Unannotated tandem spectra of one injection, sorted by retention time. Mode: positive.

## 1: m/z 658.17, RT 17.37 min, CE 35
strong (>30%): 333.13 334.09 496.01
medium (5-30%): 441.26 442.28 495.15

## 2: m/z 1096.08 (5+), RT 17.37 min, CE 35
strong (>30%): 1340.63 1427.12
medium (5-30%): 491.07 598.26 981.53 1067.00 1068.92 1072.65 1280.55 1284.20 1293.91 1300.52 1304.95 1336.22 1421.47 1428.01 1460.19 1460.97 1863.39 1940.23
weak (<5%): 599.14 798.69 980.49 1281.89 1289.94 1331.52

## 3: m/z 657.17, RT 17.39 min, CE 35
strong (>30%): 333.06 494.93
medium (5-30%): 441.28

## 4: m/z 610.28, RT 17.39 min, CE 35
strong (>30%): 397.19 398.19 448.14 449.16 578.32
medium (5-30%): 195.13 196.15 236.13 365.26 366.29 368.16 369.22 436.15 437.13 577.39 592.23
weak (<5%): 174.18 224.15 237.20

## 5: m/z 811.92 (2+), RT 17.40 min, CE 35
strong (>30%): 680.70 736.67 737.41
medium (5-30%): 666.72 679.92 681.45 722.81 723.43 788.98 794.03 1067.43 1165.54 1166.58 1222.65 1223.57
weak (<5%): 728.46 1066.42 1164.56

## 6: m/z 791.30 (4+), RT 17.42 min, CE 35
strong (>30%): 775.45 951.60 1000.62
medium (5-30%): 750.57 761.33 764.20 766.39 768.39 770.34 771.26 772.89 777.71 942.55 945.37 946.48 958.00 963.42 964.18 979.72 989.56 994.67 995.61 998.40 999.63 1005.79 1006.82 1010.75 1026.30

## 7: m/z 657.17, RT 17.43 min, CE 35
strong (>30%): 333.06 494.94
medium (5-30%): 441.21

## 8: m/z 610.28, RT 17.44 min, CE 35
strong (>30%): 397.18 398.27 448.16 449.19 578.19
medium (5-30%): 195.10 196.23 236.23 365.18 366.17 368.11 369.21 436.16 437.09 592.26
weak (<5%): 577.17 593.31

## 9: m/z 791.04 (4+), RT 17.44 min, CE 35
strong (>30%): 775.37 951.40 964.00
medium (5-30%): 752.77 757.31 758.29 763.48 764.47 765.57 768.37 770.81 772.74 945.03 946.86 952.26 957.68 963.22 973.82 979.42 994.57 998.42 999.80 1000.48 1001.21 1005.00 1005.95 1006.76 1010.55

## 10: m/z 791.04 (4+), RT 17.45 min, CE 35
strong (>30%): 775.21 951.26 963.55
medium (5-30%): 748.74 753.85 756.63 765.58 768.27 770.77 772.56 936.67 941.90 957.72 970.10 972.91 979.59 981.66 989.11 994.29 997.53 1000.32 1004.50 1006.12 1006.76 1010.54 1343.98
weak (<5%): 751.47 975.22

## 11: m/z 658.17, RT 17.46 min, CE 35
strong (>30%): 333.16 334.14 495.33 496.06
medium (5-30%): 441.18 442.21 481.99 614.56
weak (<5%): 319.21

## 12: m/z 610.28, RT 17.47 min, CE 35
strong (>30%): 397.24 398.22 448.22 449.21 578.36
medium (5-30%): 195.12 196.12 236.15 365.22 366.24 368.28 369.15 436.17 437.27 592.35
weak (<5%): 577.10

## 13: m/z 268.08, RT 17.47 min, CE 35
strong (>30%): 222.19 249.94

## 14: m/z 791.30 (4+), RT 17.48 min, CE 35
strong (>30%): 775.31 951.22 1000.33 1010.62
medium (5-30%): 749.62 750.48 756.81 764.08 765.53 768.14 770.71 771.39 772.55 945.97 956.88 958.04 963.45 964.18 967.70 979.61 985.59 994.56 998.63 1001.18 1005.54 1006.26 1007.03 1344.42

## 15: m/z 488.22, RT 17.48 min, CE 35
strong (>30%): 193.17 211.18 229.08 291.12 309.02 373.14
medium (5-30%): 174.70 175.30 177.27 325.04 326.14 337.15 354.19 355.15 372.26 389.95 390.79 408.07 470.09

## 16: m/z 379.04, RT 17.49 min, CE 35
strong (>30%): 310.13 311.01

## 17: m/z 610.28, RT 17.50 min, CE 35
strong (>30%): 397.19 398.19 448.19 449.16 578.08
medium (5-30%): 195.20 196.17 236.14 366.18 368.13 369.29 436.26 437.21
weak (<5%): 365.17 592.16

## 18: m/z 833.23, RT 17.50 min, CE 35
strong (>30%): 347.20 509.00 670.96
medium (5-30%): 332.07

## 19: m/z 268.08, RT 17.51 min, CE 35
strong (>30%): 222.10 249.90

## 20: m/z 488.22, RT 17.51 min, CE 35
strong (>30%): 175.20 193.22 211.23 229.16 291.20 308.96 326.24 373.23
medium (5-30%): 156.45 177.24 325.22 354.39 355.29 356.53 372.49 390.54 398.97 421.05 444.28 454.79 470.22 479.16
weak (<5%): 318.85 322.41 407.46 442.03

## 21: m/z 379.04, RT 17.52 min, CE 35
strong (>30%): 309.99 310.97

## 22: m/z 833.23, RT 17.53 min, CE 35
strong (>30%): 347.17 509.04 670.86
medium (5-30%): 332.11

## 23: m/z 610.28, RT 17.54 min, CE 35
strong (>30%): 397.21 398.20 448.16 449.19 578.27
medium (5-30%): 195.19 196.16 236.21 365.24 366.23 368.28 369.24 436.34 437.21 577.36
weak (<5%): 592.28

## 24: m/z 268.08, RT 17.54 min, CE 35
strong (>30%): 222.08 249.90

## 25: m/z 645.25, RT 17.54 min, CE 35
strong (>30%): 303.19 483.11 555.86 574.14 608.86 619.73 627.10
medium (5-30%): 195.52 229.19 284.57 333.83 366.97 397.22 415.19 434.01 436.29 439.38 464.67 468.93 511.03 513.03 529.14 539.56 556.49 564.54 567.21 598.25 601.02

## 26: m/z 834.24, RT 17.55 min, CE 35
strong (>30%): 347.06 348.20 509.94 671.48
medium (5-30%): 332.03 332.95 508.91 672.15 695.82 752.30 793.47 802.39

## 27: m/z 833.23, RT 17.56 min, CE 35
strong (>30%): 347.18 508.98
medium (5-30%): 332.19 670.40 671.03

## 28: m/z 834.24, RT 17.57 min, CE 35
strong (>30%): 347.09 348.07 508.93 509.98
medium (5-30%): 332.12 333.00 670.96 671.93 695.81 752.61 802.41

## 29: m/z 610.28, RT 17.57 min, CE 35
strong (>30%): 397.20 398.22 448.13 449.17 578.21
medium (5-30%): 195.10 196.19 236.16 365.25 366.20 368.25 369.28 436.17 437.13 577.20
weak (<5%): 592.29

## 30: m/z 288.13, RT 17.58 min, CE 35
strong (>30%): 95.19 112.22 138.17 177.08 270.09

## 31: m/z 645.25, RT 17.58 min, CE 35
strong (>30%): 433.21 483.02 581.02 602.43 611.84 627.19 628.20 632.01
medium (5-30%): 214.42 284.10 303.00 305.97 346.35 397.24 401.39 414.68 465.12 469.25 480.17 481.94 496.13 503.45 511.07 556.33 613.14 615.06 628.81 635.71

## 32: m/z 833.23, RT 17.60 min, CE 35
strong (>30%): 347.10 509.02
medium (5-30%): 332.26 670.92

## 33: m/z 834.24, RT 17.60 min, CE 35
strong (>30%): 347.16 348.20 508.98 510.06 671.93
medium (5-30%): 332.15 332.99 671.03 681.85 695.87 752.36 794.08 802.30 817.40

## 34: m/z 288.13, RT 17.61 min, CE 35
strong (>30%): 95.24 112.23 138.16 177.15 270.16

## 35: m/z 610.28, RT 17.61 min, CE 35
strong (>30%): 397.26 398.19 448.19 449.14 578.23
medium (5-30%): 195.11 196.17 236.23 365.21 366.20 368.18 369.21 436.16 437.16 577.39
weak (<5%): 592.23

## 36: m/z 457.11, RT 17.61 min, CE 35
strong (>30%): 439.09

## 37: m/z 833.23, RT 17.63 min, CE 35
strong (>30%): 347.09 509.06
medium (5-30%): 332.07 670.81

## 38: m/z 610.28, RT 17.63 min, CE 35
strong (>30%): 397.19 398.20 448.17 449.15 578.27
medium (5-30%): 195.12 236.21 365.26 366.30 368.16 369.16 436.29 437.17 577.24 593.20
weak (<5%): 196.21 435.47

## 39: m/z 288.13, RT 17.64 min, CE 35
strong (>30%): 95.21 112.28 138.16 177.15 270.13

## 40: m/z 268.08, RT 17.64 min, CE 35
strong (>30%): 222.07 249.93

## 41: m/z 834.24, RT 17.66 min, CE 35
strong (>30%): 347.22 348.15 510.08 636.91 672.14 695.84 802.44
medium (5-30%): 330.26 332.16 333.28 336.24 396.29 508.81 526.46 553.63 674.11 681.99 716.84 752.49 785.15 794.00 798.19 803.07 808.22 812.25 816.86 818.22 820.74

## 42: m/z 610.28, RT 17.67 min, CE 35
strong (>30%): 397.21 398.23 448.20 449.18 578.38
medium (5-30%): 195.13 196.21 236.24 365.11 366.18 368.19 369.21 436.18 437.21 577.73 593.22

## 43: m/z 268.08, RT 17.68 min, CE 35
strong (>30%): 222.10 250.01

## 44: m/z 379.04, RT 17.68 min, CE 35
strong (>30%): 310.06 310.95

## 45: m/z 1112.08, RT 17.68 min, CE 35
strong (>30%): 505.05 554.61 611.99 811.79 812.66 813.52 1008.63 1079.89 1083.26 1089.09
medium (5-30%): 432.03 460.68 496.42 616.25 754.60 911.47 937.55 980.68 1009.64 1046.83 1054.32 1062.77 1065.64 1068.77 1077.23 1080.59 1081.91 1086.11

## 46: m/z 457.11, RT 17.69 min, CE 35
strong (>30%): 439.04

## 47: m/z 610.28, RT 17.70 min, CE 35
strong (>30%): 397.20 398.20 448.17 449.17 578.23
medium (5-30%): 195.09 236.14 365.22 366.24 368.16 369.27 436.17 437.06 592.23
weak (<5%): 237.13

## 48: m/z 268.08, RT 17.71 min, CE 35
strong (>30%): 222.09 249.96

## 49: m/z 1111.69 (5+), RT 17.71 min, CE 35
strong (>30%): 1361.11 1445.28
medium (5-30%): 612.08 1083.70 1085.80 1304.57 1311.41 1312.07 1318.62 1328.84 1336.22 1356.61 1357.23 1440.08 1478.26 1478.91 1863.02 1967.69
weak (<5%): 1079.96 1321.93 1339.33 1352.25 1462.59 1553.43 1555.94 1898.54

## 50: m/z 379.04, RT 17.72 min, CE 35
strong (>30%): 310.97
medium (5-30%): 310.00

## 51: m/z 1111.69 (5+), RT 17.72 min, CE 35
strong (>30%): 1360.65 1444.90 1478.26
medium (5-30%): 504.81 612.10 812.06 1008.57 1083.17 1085.14 1089.13 1281.71 1295.86 1302.51 1311.08 1311.86 1318.34 1321.62 1328.74 1335.78 1356.28 1361.26 1438.80 1445.62 1472.05 1477.62 1862.57 1898.43 1966.47

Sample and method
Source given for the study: Spinacia oleracea
Acquired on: LTQ-FT (Thermo Fisher Scientific)
Run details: cultivar: Wasesaradaakari; tissue: leaf; organism: Spinacia oleracea
Study: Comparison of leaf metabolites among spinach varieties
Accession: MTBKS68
